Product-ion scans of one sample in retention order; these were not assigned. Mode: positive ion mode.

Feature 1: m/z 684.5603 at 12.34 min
big peaks, > 30 %: 684.555; 684.566
mid-size peaks, 5–30 %: 185.081; 429.095

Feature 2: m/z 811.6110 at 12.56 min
big peaks, > 30 %: 811.604; 811.612
mid-size peaks, 5–30 %: 753.559; 790.284
small peaks, ≤ 5 %: 133.099

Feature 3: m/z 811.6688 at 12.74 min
big peaks, > 30 %: 811.657; 811.669
mid-size peaks, 5–30 %: 184.073

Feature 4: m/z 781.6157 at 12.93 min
big peaks, > 30 %: 781.614; 781.626
mid-size peaks, 5–30 %: 722.536
small peaks, ≤ 5 %: 425.316; 461.267; 729.327

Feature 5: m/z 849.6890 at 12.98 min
big peaks, > 30 %: 791.603; 791.623; 791.655; 849.684; 849.700
mid-size peaks, 5–30 %: 760.623

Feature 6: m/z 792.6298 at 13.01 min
big peaks, > 30 %: 792.622; 792.630
mid-size peaks, 5–30 %: 71.076

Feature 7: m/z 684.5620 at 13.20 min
big peaks, > 30 %: 684.559; 684.566
mid-size peaks, 5–30 %: 667.521

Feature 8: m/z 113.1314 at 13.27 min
big peaks, > 30 %: 56.050; 69.032; 69.038; 71.062; 84.067; 84.081; 95.083

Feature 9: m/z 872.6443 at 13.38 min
big peaks, > 30 %: 872.642; 872.654
mid-size peaks, 5–30 %: 439.272; 814.627

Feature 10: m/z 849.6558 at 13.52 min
big peaks, > 30 %: 849.647; 849.664
small peaks, ≤ 5 %: 184.067

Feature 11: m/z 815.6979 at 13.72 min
big peaks, > 30 %: 815.627; 815.643; 815.655; 815.663; 815.675; 815.683; 815.695; 815.715
mid-size peaks, 5–30 %: 815.473; 815.550; 815.582; 815.598; 815.703; 815.724; 815.736; 815.748; 815.792; 815.893

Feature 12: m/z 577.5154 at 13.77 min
big peaks, > 30 %: 577.510; 577.517
small peaks, ≤ 5 %: 59.070; 85.069; 266.996; 517.165; 519.143; 533.110; 533.966; 533.995; 547.300; 547.799; 560.320; 560.407; 575.739

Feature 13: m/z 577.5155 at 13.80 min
big peaks, > 30 %: 577.514; 577.521
mid-size peaks, 5–30 %: 59.060; 518.129

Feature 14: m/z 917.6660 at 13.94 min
big peaks, > 30 %: 917.664
mid-size peaks, 5–30 %: 292.263

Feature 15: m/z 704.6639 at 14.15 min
big peaks, > 30 %: 704.647; 704.655; 704.662; 704.670; 704.677
mid-size peaks, 5–30 %: 704.497; 704.508; 704.523; 704.602; 704.614; 704.636; 704.696; 704.707; 705.007; 705.019
small peaks, ≤ 5 %: 704.797; 704.872

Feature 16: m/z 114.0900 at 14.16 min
big peaks, > 30 %: 114.087; 114.090
small peaks, ≤ 5 %: 51.023; 57.056; 69.069; 70.067; 71.086; 72.044; 72.051; 77.038; 79.055; 86.090; 96.087; 97.069; 112.081

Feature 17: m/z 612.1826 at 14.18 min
big peaks, > 30 %: 612.179; 612.186
mid-size peaks, 5–30 %: 595.345; 595.469
small peaks, ≤ 5 %: 88.120

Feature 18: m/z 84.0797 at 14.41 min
big peaks, > 30 %: 84.080; 84.085
mid-size peaks, 5–30 %: 83.063; 84.041; 84.050

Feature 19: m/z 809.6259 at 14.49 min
big peaks, > 30 %: 809.621; 809.629; 809.637
mid-size peaks, 5–30 %: 362.273; 449.365

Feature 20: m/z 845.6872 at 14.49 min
big peaks, > 30 %: 845.653; 845.665; 845.677; 845.686; 845.698
mid-size peaks, 5–30 %: 845.525; 845.550; 845.624; 845.723
small peaks, ≤ 5 %: 845.497; 845.760; 845.871; 845.920; 846.047; 846.093

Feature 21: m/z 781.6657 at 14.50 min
big peaks, > 30 %: 781.663; 781.671
mid-size peaks, 5–30 %: 764.500; 764.519

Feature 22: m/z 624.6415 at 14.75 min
big peaks, > 30 %: 624.635; 624.650
mid-size peaks, 5–30 %: 59.062; 606.610

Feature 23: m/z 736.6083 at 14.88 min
big peaks, > 30 %: 736.599; 736.607; 736.619
mid-size peaks, 5–30 %: 701.560; 719.490; 719.570

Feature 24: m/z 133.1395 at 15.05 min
big peaks, > 30 %: 133.137; 133.142
mid-size peaks, 5–30 %: 73.086; 87.098; 87.101; 87.105; 88.025
small peaks, ≤ 5 %: 59.070; 61.019; 73.068; 86.096; 87.068; 88.016; 88.039; 104.934

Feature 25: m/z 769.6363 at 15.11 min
big peaks, > 30 %: 769.641
mid-size peaks, 5–30 %: 361.273

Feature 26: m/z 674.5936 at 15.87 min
big peaks, > 30 %: 674.591; 674.599
mid-size peaks, 5–30 %: 369.350

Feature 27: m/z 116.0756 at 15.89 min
big peaks, > 30 %: 74.099
mid-size peaks, 5–30 %: 72.083

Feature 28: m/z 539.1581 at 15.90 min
big peaks, > 30 %: 539.150; 539.163
mid-size peaks, 5–30 %: 59.063; 261.130; 481.256; 522.151

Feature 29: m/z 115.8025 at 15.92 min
big peaks, > 30 %: 74.099
mid-size peaks, 5–30 %: 72.082

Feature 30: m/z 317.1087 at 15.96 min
big peaks, > 30 %: 317.110
mid-size peaks, 5–30 %: 256.960; 300.296

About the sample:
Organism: Homo sapiens
Preparation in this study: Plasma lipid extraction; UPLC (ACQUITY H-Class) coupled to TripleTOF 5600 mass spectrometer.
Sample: material: plasma
Project: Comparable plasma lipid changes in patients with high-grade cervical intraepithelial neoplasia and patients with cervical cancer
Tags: Cervical cancer, Lipid metabolism
Accession: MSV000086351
